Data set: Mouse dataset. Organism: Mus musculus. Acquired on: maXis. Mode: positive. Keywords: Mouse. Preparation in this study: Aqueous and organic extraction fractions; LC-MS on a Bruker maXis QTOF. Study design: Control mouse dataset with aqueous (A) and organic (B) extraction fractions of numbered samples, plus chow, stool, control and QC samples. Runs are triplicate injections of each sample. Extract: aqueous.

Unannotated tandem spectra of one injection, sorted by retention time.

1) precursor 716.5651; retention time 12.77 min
124.999 24
184.073 742
185.076 59
252.268 281
253.271 33
254.245 21
264.267 999
265.270 205
266.279 43
272.258 85
282.279 196
283.279 43
506.492 106
507.495 35
518.490 284
519.494 110
520.505 77
521.515 26
536.501 218
537.504 98
538.516 60
556.530 35
575.510 26
698.550 90
699.560 52

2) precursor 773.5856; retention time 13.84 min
95.088 30
105.070 32
107.086 29
109.101 46
119.086 40
124.998 27
131.088 31
133.103 28
134.098 49
135.115 30
145.104 26
149.095 29
159.115 32
161.096 27
169.099 30
184.073 999
185.076 55
185.127 28
186.076 56
201.164 37
279.275 26
332.284 25
341.303 54
343.310 39
354.265 27
385.272 438
386.279 44
392.291 108
464.322 29
628.529 103
629.543 263
630.552 177
631.555 36
635.528 50
770.600 36
773.585 43

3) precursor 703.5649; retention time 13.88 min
52.032 84
107.086 62
121.099 81
135.116 64
165.845 48
184.074 999
184.120 80
185.079 132
239.276 62
249.103 50
265.259 76
267.284 50
269.263 53
277.250 53
279.282 80
283.254 56
311.246 69
313.272 45
316.064 42
337.269 48
338.273 54
338.342 50
339.285 305
340.288 53
364.264 50
390.259 50
497.345 62
540.580 86
561.471 56
561.510 75
561.570 54
563.537 81
564.512 44
661.335 158
683.531 44
701.379 47

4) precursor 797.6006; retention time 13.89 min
93.068 25
105.069 26
107.090 25
108.085 24
109.101 28
124.997 37
131.088 37
145.110 27
149.142 30
164.007 26
166.071 26
171.117 30
184.073 999
184.237 30
185.076 100
215.180 25
267.270 25
270.233 27
341.298 25
342.310 25
354.274 25
369.362 25
584.600 25
604.528 30
652.522 47
653.548 198
654.461 26
654.550 150
655.556 101
656.559 82
749.506 29
755.474 28
757.522 39
794.591 28
794.656 25
795.604 39

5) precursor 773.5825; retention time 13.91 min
107.085 34
109.102 43
120.094 32
121.097 38
123.113 37
124.999 41
147.118 30
159.117 42
163.147 55
184.073 999
185.077 128
185.132 35
186.075 67
189.128 28
203.192 29
268.269 38
285.274 29
294.312 33
307.299 37
310.310 41
341.302 85
342.305 57
343.316 38
385.272 207
386.279 65
392.290 93
603.526 33
628.537 107
629.544 487
630.551 370
631.559 95
632.553 45
635.527 38
637.551 31
770.583 34
773.592 54

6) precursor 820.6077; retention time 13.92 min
76.958 44
113.131 41
125.004 40
133.111 52
146.025 37
146.977 46
184.072 999
185.070 39
186.083 46
193.048 37
215.968 36
252.267 38
282.278 53
283.281 37
300.286 53
341.302 46
367.319 39
444.247 47
498.318 41
550.350 41
574.591 40
620.596 44
620.612 38
638.611 107
639.610 44
640.612 79
649.534 49
656.609 52
657.603 63
661.488 42
676.540 44
677.547 37
679.565 79
817.626 43
818.685 54
820.611 76

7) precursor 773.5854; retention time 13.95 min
105.070 33
107.086 55
111.117 33
119.083 29
124.999 52
143.081 35
163.144 37
164.007 34
170.059 30
184.073 999
185.075 118
203.185 29
267.270 31
289.256 34
307.298 32
332.290 29
333.296 46
341.299 65
342.315 37
343.307 38
354.277 40
361.275 30
367.325 41
385.272 259
386.276 64
392.288 70
464.228 31
627.528 37
628.539 65
629.547 664
630.551 307
631.558 128
632.565 44
635.537 43
731.502 42
773.595 31

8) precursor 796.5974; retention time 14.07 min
91.059 30
98.987 32
109.102 29
110.107 40
123.118 30
124.140 29
124.999 52
145.103 48
159.120 28
164.013 35
184.073 999
185.076 41
197.224 28
203.180 59
217.166 32
252.267 29
267.259 57
268.287 31
271.987 30
293.276 29
341.306 45
342.307 40
354.279 31
358.306 29
362.301 32
389.299 34
651.551 46
652.536 108
653.548 282
654.551 103
655.563 360
656.563 201
657.475 29
657.576 39
749.544 33
794.605 98

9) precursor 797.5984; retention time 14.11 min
95.080 27
104.114 31
105.071 46
111.116 29
119.087 27
125.002 28
127.150 26
129.076 31
146.985 40
155.010 34
166.069 30
184.073 999
185.075 69
227.180 29
247.091 26
267.274 30
342.323 43
356.292 29
358.310 40
362.286 28
367.315 36
369.294 27
389.310 26
524.300 29
589.528 30
625.523 28
653.542 116
654.224 42
654.555 118
655.558 216
656.568 175
657.568 27
658.572 27
681.986 26
794.573 54
795.595 63

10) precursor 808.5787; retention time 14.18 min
125.001 30
146.982 65
184.073 999
185.077 41
524.376 21
603.534 47
625.516 73
626.523 47
627.534 20
666.587 21
667.600 23
749.502 40
808.575 122

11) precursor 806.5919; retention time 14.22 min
109.099 27
121.101 27
124.999 28
133.097 29
146.981 230
149.127 27
161.137 28
184.073 999
185.078 25
308.307 27
322.340 30
363.260 27
385.270 64
386.278 28
413.301 27
415.319 30
421.323 35
443.261 33
506.373 26
525.312 26
603.538 110
621.467 30
623.492 38
625.513 150
626.514 121
654.595 30
664.538 25
664.589 29
665.592 77
666.584 59
749.230 25
749.509 119
750.509 69
786.285 29
792.402 26
804.565 38

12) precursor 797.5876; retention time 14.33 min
105.070 60
107.088 59
111.123 50
121.099 44
131.105 53
139.115 53
151.149 43
175.145 43
183.810 61
184.072 999
185.077 248
199.155 69
213.154 54
215.179 57
241.195 44
251.231 44
267.274 45
298.270 61
339.283 49
342.313 46
357.303 72
358.308 90
367.307 81
482.367 52
484.325 47
538.236 45
653.540 95
654.541 74
655.558 392
656.562 293
657.570 52
658.589 67
677.508 48
786.604 44
794.633 92
795.629 50
